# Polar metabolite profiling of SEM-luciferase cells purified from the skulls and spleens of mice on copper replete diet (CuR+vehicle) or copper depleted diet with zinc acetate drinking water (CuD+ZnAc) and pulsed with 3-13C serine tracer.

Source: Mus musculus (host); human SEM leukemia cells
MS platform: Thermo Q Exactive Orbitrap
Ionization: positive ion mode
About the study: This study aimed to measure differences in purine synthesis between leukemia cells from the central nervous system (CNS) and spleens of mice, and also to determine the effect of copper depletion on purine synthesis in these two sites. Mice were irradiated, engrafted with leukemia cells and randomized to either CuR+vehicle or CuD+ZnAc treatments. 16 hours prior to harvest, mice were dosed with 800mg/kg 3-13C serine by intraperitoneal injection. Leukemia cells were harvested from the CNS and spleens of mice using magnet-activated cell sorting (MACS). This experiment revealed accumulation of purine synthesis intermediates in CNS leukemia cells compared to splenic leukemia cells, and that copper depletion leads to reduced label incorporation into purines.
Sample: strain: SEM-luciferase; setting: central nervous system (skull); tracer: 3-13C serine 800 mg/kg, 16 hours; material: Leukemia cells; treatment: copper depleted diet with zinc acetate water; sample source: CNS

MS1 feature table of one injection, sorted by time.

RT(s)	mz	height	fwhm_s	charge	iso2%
493	332.547	9.1e5	17	-	-
493	400.007	8.8e5	18	-	-
493	149.082	5.1e5	21	-	-
493	369.067	3.7e5	11	-	-
493	168.157	3.2e5	24	-	-
494	427.043	8.5e5	15	-	-
494	130.009	4.9e5	25	-	-
494	338.071	2.9e5	19	-	-
494	255.022	2.4e5	7	-	-
495	125.983	9.5e5	19	-	-
495	252.028	5.2e5	9	-	-
495	126.031	4.4e5	17	-	-
495	127.027	4.1e5	23	-	-
495	147.056	3.8e5	14	-	-
495	389.158	3.2e5	10	-	-
495	126.005	3.1e5	18	-	-
495	762.053	2.6e5	9	-	-
495	758.536	2.4e5	7	-	-
496	172.079	8.6e5	24	-	-
496	649.431	6.5e5	34	-	-
496	126.060	6.2e5	11	-	-
496	487.063	3.2e5	10	-	-
496	214.178	3.1e5	17	-	-
496	771.992	2.8e5	17	-	-
496	102.074	2.8e5	11	-	-
496	380.148	2.6e5	19	-	-
497	220.078	1.1e6	11	-	-
497	130.042	7.4e5	17	-	-
497	232.077	6.7e5	17	-	-
497	173.091	5.6e5	23	-	-
497	280.093	2.4e5	8	-	-
499	261.137	1.0e6	9	-	-
499	95.012	8.5e5	22	-	-
499	111.007	3.1e5	19	-	-
499	811.572	2.9e5	11	-	-
499	177.123	2.3e5	15	-	-
499	620.093	2.2e5	8	-	-
500	147.085	1.0e6	16	-	-
500	130.056	6.8e5	24	-	-
500	360.133	6.2e5	15	-	-
500	101.016	3.5e5	47	-	-
500	150.058	3.0e5	16	-	-
500	336.312	3.0e5	17	-	-
500	354.113	3.0e5	15	-	-
500	253.086	3.0e5	10	-	-
500	625.049	2.9e5	17	-	-
500	159.028	2.8e5	15	-	-
500	332.909	2.4e5	17	-	-
500	259.085	2.0e5	8	-	-
500	112.086	1.8e5	9	-	-
501	229.114	5.1e5	22	-	-
501	486.042	4.2e5	25	-	-
501	723.115	4.1e5	8	-	-
501	235.629	3.8e5	15	-	-
501	663.419	3.5e5	18	-	-
501	507.031	3.0e5	10	-	-
501	437.067	2.9e5	14	-	-
501	428.114	2.7e5	11	-	-
501	276.186	2.5e5	17	-	-
501	444.069	2.4e5	5	-	-
501	285.084	2.3e5	8	-	-
501	214.089	2.1e5	13	-	-
501	329.168	1.4e5	7	-	-
502	198.052	7.3e5	13	-	-
502	128.070	3.1e5	16	-	-
502	172.152	3.0e5	21	-	-
502	598.099	2.7e5	6	-	-
502	324.022	2.5e5	9	-	-
502	111.074	1.5e5	10	-	-
503	344.049	8.3e5	11	-	-
503	258.047	7.4e5	30	-	-
503	301.102	6.3e5	11	-	-
503	377.068	5.5e5	15	-	-
503	234.073	3.9e5	7	-	-
503	74.023	3.4e5	11	-	-
503	377.010	3.3e5	10	-	-
503	539.004	2.9e5	19	-	-
503	186.196	2.2e5	15	-	-
504	316.046	6.0e5	21	-	-
504	337.079	4.1e5	49	-	-
504	217.063	3.4e5	10	-	-
504	482.375	2.3e5	15	-	-
504	257.071	2.0e5	8	-	-
504	220.115	1.9e5	11	-	-
505	224.056	7.8e5	8	-	-
505	199.020	7.6e5	11	-	-
505	270.046	7.3e5	56	-	-
505	360.044	7.2e5	23	-	-
505	249.102	7.0e5	22	-	-
505	113.023	4.0e5	26	-	-
505	189.086	3.7e5	14	-	-
505	83.270	2.3e5	49	-	-
505	173.020	2.2e5	9	-	-
505	71.938	1.9e5	17	-	-
505	133.068	1.7e5	6	-	-
507	383.020	1.2e6	11	-	-
507	323.131	1.1e6	15	-	-
507	129.018	1.0e6	24	-	-
507	342.087	7.0e5	16	-	-
507	263.080	6.9e5	8	-	-
507	74.023	5.0e5	15	-	-
507	144.065	4.4e5	27	-	-
507	365.087	4.4e5	15	-	-
507	288.109	4.2e5	10	-	-
507	157.060	4.1e5	9	-	-
507	347.056	3.6e5	13	-	-
507	382.023	3.6e5	10	-	-
507	178.122	3.0e5	13	-	-
507	75.055	3.0e5	16	-	-
507	200.164	2.6e5	13	-	-
507	344.211	2.4e5	9	-	-
507	377.147	2.3e5	22	-	-
507	195.068	2.1e5	11	-	-
507	71.939	2.1e5	9	-	-
507	668.103	2.0e5	7	-	-
507	138.068	1.9e5	6	-	-
508	378.064	1.4e6	18	1	-
508	104.102	1.0e6	15	-	-
508	190.070	7.8e5	9	-	-
508	412.019	6.9e5	10	-	-
508	250.086	6.3e5	16	-	-
508	394.057	5.5e5	25	-	-
508	373.019	3.0e5	22	-	-
508	304.102	2.7e5	6	-	-
508	176.055	2.7e5	13	-	-
508	158.080	2.6e5	14	-	-
508	194.117	2.1e5	6	-	-
508	495.071	1.8e5	7	-	-
508	261.061	1.6e5	14	-	-
508	375.034	1.6e5	8	-	-
509	290.077	1.2e6	10	-	-
509	393.083	1.0e6	15	-	-
509	284.070	8.8e5	10	-	-
509	191.065	7.8e5	19	-	-
509	348.073	5.9e5	9	-	-
509	276.062	4.9e5	19	-	-
509	361.155	4.6e5	11	-	-
509	244.159	3.7e5	17	-	-
509	245.071	3.7e5	9	-	-
509	272.164	3.1e5	16	-	-
509	461.057	2.8e5	8	-	-
510	308.086	7.2e5	9	-	-
510	168.043	7.0e5	15	-	-
510	471.006	4.4e5	11	-	-
510	233.072	4.2e5	26	-	-
510	87.044	3.7e5	11	-	-
510	522.018	3.4e5	6	-	-
510	211.069	3.4e5	23	-	-
511	155.042	6.8e5	6	-	-
511	85.028	6.3e5	5	-	-
511	425.021	6.0e5	15	-	-
511	294.072	4.2e5	10	-	-
511	198.075	2.9e5	13	-	-
511	721.474	2.9e5	16	-	-
511	154.049	2.6e5	18	-	-
512	160.060	7.1e5	22	-	-
512	204.132	5.1e5	8	-	-
512	444.306	3.1e5	18	-	-
513	105.104	1.1e6	25	-	-
513	508.077	9.6e5	9	-	-
513	420.309	2.8e5	21	-	-
515	172.060	8.2e5	16	-	-
515	192.023	6.5e5	22	-	-
515	224.073	6.1e5	7	-	-
515	371.023	6.1e5	10	-	-
515	221.000	5.6e5	6	-	-
515	169.985	4.9e5	7	-	-
516	493.044	1.1e6	11	-	-
516	104.135	6.5e5	32	-	-
516	130.058	5.3e5	8	-	-
516	663.089	4.9e5	10	-	-
516	269.099	3.6e5	25	-	-
517	456.033	1.1e6	9	-	-
517	587.100	1.1e6	10	-	-
517	228.087	7.0e5	40	-	-
517	104.078	6.4e5	16	-	-
517	309.076	6.2e5	11	-	-
517	485.075	5.2e5	8	-	-
517	538.010	5.0e5	35	-	-
517	473.132	4.5e5	8	-	-
518	85.028	1.3e6	14	-	-
518	131.046	1.2e6	15	-	-
518	484.073	9.7e5	9	-	-
518	384.095	8.0e5	16	-	-
518	295.102	7.9e5	10	-	-
518	349.999	6.9e5	8	-	-
518	351.017	5.1e5	6	-	-
518	136.063	4.1e5	10	-	-
518	80.049	3.6e5	9	-	-
519	629.093	1.0e6	9	-	-
519	104.078	6.9e5	30	-	-
519	331.040	6.7e5	15	-	-
519	91.713	6.3e5	27	-	-
519	228.114	4.5e5	14	-	-
520	647.112	1.4e6	10	1	-
520	118.061	1.1e6	19	-	-
520	623.114	9.3e5	11	-	-
520	130.010	6.5e5	16	-	-
520	500.049	4.4e5	10	-	-
520	75.031	4.1e5	14	-	-
521	130.045	1.1e6	21	-	-
521	207.056	9.4e5	22	-	-
521	609.138	7.1e5	9	-	-
521	536.058	5.6e5	6	-	-
523	86.096	8.7e5	10	-	-
523	713.155	8.1e5	9	-	-
523	388.123	7.7e5	16	-	-
523	830.182	5.7e5	9	-	-
523	372.052	5.2e5	11	-	-
523	148.093	4.7e5	8	-	-
523	444.306	4.0e5	53	-	-
524	339.092	1.1e6	11	-	-
524	546.066	6.1e5	7	-	-
524	71.073	5.0e5	14	-	-
525	353.092	8.5e5	13	-	-
525	110.056	7.3e5	16	-	-
526	538.100	1.2e6	15	1	-
526	427.081	7.7e5	9	-	-
526	576.376	5.7e5	61	-	-
526	395.139	5.6e5	11	-	-
526	532.088	4.3e5	7	-	-
526	278.115	3.1e5	10	-	-
527	156.041	1.2e6	14	-	-
527	70.065	5.9e5	5	-	-
527	550.049	5.8e5	10	-	-
527	361.040	4.9e5	9	-	-
527	356.055	4.9e5	9	-	-
528	88.112	1.2e6	24	-	-
528	166.026	8.5e5	16	-	-
528	425.021	4.1e5	8	-	-
528	220.078	3.7e5	16	-	-
529	176.092	5.6e5	15	-	-
529	182.164	4.8e5	10	-	-
529	582.177	3.5e5	7	-	-
529	300.190	3.1e5	7	-	-
529	136.063	3.0e5	6	-	-
531	184.088	1.1e6	14	-	-
531	403.008	6.7e5	17	-	-
531	363.170	6.2e5	10	-	-
531	391.139	5.5e5	9	-	-
531	903.161	4.7e5	8	-	-
531	246.150	3.9e5	13	-	-
531	742.074	3.7e5	8	-	-
531	280.093	3.1e5	9	-	-
532	139.055	1.2e6	14	-	-
532	345.089	9.3e5	15	-	-
532	101.071	5.2e5	8	-	-
532	490.133	5.2e5	8	-	-
532	111.055	3.9e5	14	-	-
532	449.090	3.7e5	13	-	-
533	160.073	1.0e6	14	-	-
533	176.109	8.9e5	13	-	-
533	871.172	6.9e5	8	-	-
533	359.152	6.8e5	11	-	-
533	819.097	6.8e5	9	-	-
533	420.034	6.1e5	9	-	-
533	120.101	4.3e5	21	-	-
533	620.402	4.3e5	135	-	-
533	176.039	3.8e5	11	-	-
533	664.427	3.6e5	5	-	-
533	98.060	3.1e5	7	-	-
533	164.091	2.9e5	7	-	-
533	133.079	2.7e5	39	-	-
534	74.023	1.1e6	11	-	-
534	76.457	5.3e5	16	-	-
534	158.092	5.2e5	16	-	-
534	488.328	4.8e5	106	-	-
534	142.049	3.6e5	10	-	-
534	405.176	3.5e5	14	-	-
534	584.111	2.9e5	13	-	-
535	141.065	8.9e5	14	-	-
535	351.182	7.8e5	8	-	-
535	234.151	7.4e5	11	-	-
535	130.097	7.3e5	10	-	-
535	76.458	6.5e5	16	-	-
535	324.031	3.0e5	16	-	-
535	526.398	2.9e5	92	-	-
535	89.107	2.2e5	6	-	-
535	76.570	2.1e5	9	-	-
536	401.117	1.1e6	17	-	-
536	184.007	8.8e5	23	-	-
536	347.001	8.7e5	13	-	-
536	133.097	8.5e5	13	-	-
536	104.111	8.2e5	33	-	-
536	114.074	5.3e5	11	-	-
536	157.060	4.6e5	10	-	-
536	300.081	4.4e5	19	-	-
536	504.739	4.2e5	14	-	-
536	205.084	3.1e5	18	-	-
537	806.094	5.2e5	10	-	-
537	344.212	3.6e5	13	-	-
537	156.149	2.6e5	41	-	-
537	126.054	2.3e5	21	-	-
539	200.102	1.0e6	19	-	-
539	271.096	4.1e5	30	-	-
539	124.058	3.8e5	41	-	-
539	177.032	3.1e5	17	-	-
539	152.070	2.7e5	11	-	-
539	158.080	2.1e5	17	-	-
540	510.035	9.4e5	16	-	-
540	454.093	6.2e5	17	-	-
540	563.088	5.2e5	16	-	-
540	126.266	4.9e5	16	-	-
540	340.972	4.7e5	8	-	-
540	548.999	4.2e5	15	-	-
541	542.991	1.3e6	17	1	-
541	376.007	1.1e6	19	-	-
541	437.067	8.7e5	13	-	-
541	230.061	7.6e5	33	-	-
541	306.046	5.7e5	14	-	-
541	532.350	5.2e5	56	-	-
541	505.345	4.3e5	14	-	-
541	173.200	4.1e5	13	-	-
541	198.075	2.1e5	10	-	-
541	142.086	1.9e5	13	-	-
542	272.992	6.2e5	13	-	-
542	699.031	4.3e5	10	-	-
542	482.375	4.2e5	19	-	-
542	150.058	3.6e5	50	-	-
542	210.194	2.9e5	25	-	-
542	149.066	2.3e5	8	-	-
542	424.340	2.0e5	7	-	-
543	176.139	3.8e5	29	-	-
543	241.125	3.5e5	9	-	-
544	345.018	1.3e6	8	-	-
544	859.044	6.8e5	10	-	-
544	722.476	6.1e5	164	-	-
544	677.050	5.2e5	9	-	-
544	530.019	5.1e5	17	-	-
544	526.992	4.3e5	10	-	-
544	214.046	4.0e5	8	-	-
544	530.987	3.4e5	8	-	-
544	86.060	2.9e5	71	-	-
544	540.040	2.5e5	10	-	-
544	154.049	2.5e5	134	-	-
544	91.713	2.4e5	49	-	-
544	198.148	2.2e5	11	-	-
544	392.965	1.9e5	10	-	-
544	96.044	1.9e5	14	-	-
546	378.050	1.1e6	14	-	-
546	302.052	5.9e5	13	-	-
546	190.047	5.5e5	9	-	-
546	861.042	4.6e5	11	-	-
546	284.043	4.5e5	16	-	-
546	398.060	4.5e5	11	-	-
546	309.117	4.2e5	32	-	-
546	518.223	3.8e5	102	-	-
546	320.060	3.4e5	9	-	-
546	155.010	3.1e5	16	-	-
546	528.988	2.9e5	9	-	-
546	204.121	2.8e5	28	-	-
546	184.048	2.2e5	10	-	-
546	298.024	2.0e5	10	-	-
546	472.101	1.8e5	18	-	-
547	104.103	4.6e5	11	-	-
547	538.043	4.5e5	9	-	-
547	328.111	4.4e5	14	-	-
547	560.044	3.9e5	15	-	-
547	164.073	3.8e5	15	-	-
547	358.105	3.4e5	7	-	-
547	458.281	3.2e5	142	-	-
547	347.055	2.6e5	18	-	-
547	202.179	2.3e5	9	-	-
548	310.101	5.2e5	15	-	-
548	216.982	3.9e5	11	-	-
548	97.027	3.2e5	17	-	-
548	438.195	2.7e5	85	-	-
549	613.126	5.3e5	14	-	-
549	321.040	3.5e5	13	-	-
549	376.974	3.2e5	11	-	-
549	359.994	2.5e5	9	-	-
550	164.055	5.9e5	14	-	-
550	829.073	5.2e5	11	1	-
550	184.054	4.8e5	10	-	-
550	238.087	4.2e5	14	-	-
550	843.102	4.0e5	13	-	-
550	331.040	3.2e5	18	-	-
550	312.103	2.6e5	33	-	-
550	264.039	2.6e5	24	-	-
550	224.073	2.4e5	17	-	-
550	297.123	2.3e5	24	-	-
550	681.450	2.3e5	22	-	-
550	665.429	1.8e5	10	-	-
551	511.064	9.7e5	13	-	-
551	522.102	8.0e5	10	-	-
551	81.044	4.3e5	72	-	-
551	330.032	4.0e5	16	-	-
551	249.057	3.6e5	19	-	-
551	280.093	3.1e5	19	-	-
551	290.018	2.5e5	24	-	-
551	144.157	2.3e5	14	-	-
551	426.346	2.2e5	9	-	-
551	811.572	2.2e5	46	-	-
551	157.169	2.2e5	7	-	-
551	203.061	2.0e5	9	-	-
552	932.070	1.2e6	11	1	25
552	497.026	9.2e5	11	-	-
552	361.035	8.9e5	14	-	-
552	633.050	4.1e5	16	-	-
552	460.177	3.1e5	201	-	-
